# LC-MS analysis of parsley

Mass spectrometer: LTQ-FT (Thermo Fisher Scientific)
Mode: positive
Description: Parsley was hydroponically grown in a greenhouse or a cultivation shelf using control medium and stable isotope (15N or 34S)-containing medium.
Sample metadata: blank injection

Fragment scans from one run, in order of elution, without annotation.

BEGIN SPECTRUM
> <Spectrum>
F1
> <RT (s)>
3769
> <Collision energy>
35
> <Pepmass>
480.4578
mz|int
295.3212|0.16
321.2380|0.21
349.2269|0.17
351.4001|0.22
362.9847|0.12
391.3826|0.16
392.3708|0.27
393.3557|0.19
417.3041|0.34
420.4525|0.19
429.1690|0.16
434.1861|0.29
444.5146|0.70
445.3424|0.15
450.2770|0.15
457.4653|0.15
462.2364|1.00
478.8477|0.16
END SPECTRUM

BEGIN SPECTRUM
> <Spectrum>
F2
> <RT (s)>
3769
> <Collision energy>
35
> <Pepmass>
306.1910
mz|int
96.9877|0.08
112.8774|0.29
122.9558|0.27
167.1735|0.07
232.1690|0.08
246.0474|0.15
247.0519|0.15
260.0294|0.15
262.2662|0.08
264.8329|0.79
270.8601|0.62
275.0522|0.06
275.7636|0.05
278.0083|0.16
283.1554|0.26
285.2010|0.11
288.1721|0.75
289.0447|1.00
END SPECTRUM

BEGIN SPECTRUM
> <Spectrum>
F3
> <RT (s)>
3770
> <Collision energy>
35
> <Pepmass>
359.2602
mz|int
138.9155|0.04
199.2150|0.03
215.1616|0.03
245.2136|0.04
249.0377|0.04
250.8934|0.04
251.8014|0.04
271.2819|0.05
279.1789|0.10
297.1772|0.04
309.8645|0.03
313.0702|0.05
317.9663|0.04
323.2789|0.17
327.9467|0.03
341.2264|1.00
342.1156|0.12
END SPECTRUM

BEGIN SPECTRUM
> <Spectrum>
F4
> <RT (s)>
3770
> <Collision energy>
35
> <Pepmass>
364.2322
mz|int
112.9106|0.10
123.1289|0.13
174.9339|0.07
193.2019|0.08
198.1787|0.06
226.1681|0.12
228.2226|0.08
265.2330|0.09
304.1454|0.20
306.0312|0.19
318.0709|0.07
328.0899|0.16
329.1838|0.14
336.1603|0.14
339.1044|0.09
346.4200|1.00
347.2403|0.08
361.7696|0.13
END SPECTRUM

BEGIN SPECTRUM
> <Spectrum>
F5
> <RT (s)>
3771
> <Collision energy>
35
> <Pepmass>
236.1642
mz|int
151.0643|0.09
165.9774|1.00
END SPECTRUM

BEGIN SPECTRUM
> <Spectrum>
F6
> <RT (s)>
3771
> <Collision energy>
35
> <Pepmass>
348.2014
mz|int
135.0156|0.08
138.8874|0.08
155.0530|0.12
195.0382|0.07
232.0905|0.17
237.1189|0.06
268.1750|0.06
271.3046|0.08
275.1356|0.07
299.2231|0.38
304.1380|0.12
306.1899|0.12
312.9998|0.57
320.3657|0.06
324.9598|0.11
330.1312|0.80
330.9911|1.00
338.7054|0.11
END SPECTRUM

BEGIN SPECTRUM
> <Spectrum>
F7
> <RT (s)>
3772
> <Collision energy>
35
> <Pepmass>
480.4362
mz|int
185.1801|0.07
193.1526|0.09
339.1534|0.11
376.2705|0.06
379.3703|0.13
393.2838|0.18
399.4433|0.05
403.0742|0.10
406.4824|0.07
421.0622|0.06
423.4179|0.29
436.5110|0.15
437.3073|0.07
439.3179|0.07
444.9218|0.21
461.3239|0.07
462.4267|1.00
463.4454|0.16
END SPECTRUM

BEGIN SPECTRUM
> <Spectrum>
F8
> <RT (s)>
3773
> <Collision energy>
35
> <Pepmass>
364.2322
mz|int
123.0374|0.12
125.0145|0.07
132.9330|0.05
139.1097|0.06
224.0468|0.15
269.3312|0.11
272.3137|0.04
278.0206|0.10
292.0651|0.05
297.1306|0.04
308.1712|0.08
318.9479|0.14
322.8788|0.04
328.7518|0.10
336.4047|0.07
345.0843|0.17
346.2560|1.00
347.1573|0.36
END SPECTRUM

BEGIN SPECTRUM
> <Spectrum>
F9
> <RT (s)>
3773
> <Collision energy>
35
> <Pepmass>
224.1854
mz|int
182.8945|0.92
200.8948|0.04
206.2071|0.07
207.0680|1.00
208.0379|0.21
END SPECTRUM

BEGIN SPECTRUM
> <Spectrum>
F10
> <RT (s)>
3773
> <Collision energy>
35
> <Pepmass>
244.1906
mz|int
226.1256|1.00
227.1442|0.10
END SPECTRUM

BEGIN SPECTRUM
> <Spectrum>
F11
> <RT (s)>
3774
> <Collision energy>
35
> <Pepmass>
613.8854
mz|int
269.2155|0.41
321.2733|0.91
352.2853|0.33
356.2120|0.48
371.8735|0.26
424.1474|0.59
424.9453|0.30
441.4109|0.41
450.8306|0.30
455.4460|1.00
465.4209|0.30
504.2586|0.33
528.3102|0.36
535.5101|0.38
540.3654|0.28
553.2597|0.42
569.3254|0.68
595.2048|0.36
END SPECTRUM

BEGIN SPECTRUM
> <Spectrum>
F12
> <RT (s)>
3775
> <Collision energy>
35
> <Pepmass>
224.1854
mz|int
179.9988|0.03
182.8593|1.00
200.8574|0.05
206.2311|0.09
207.0440|0.97
208.0863|0.27
END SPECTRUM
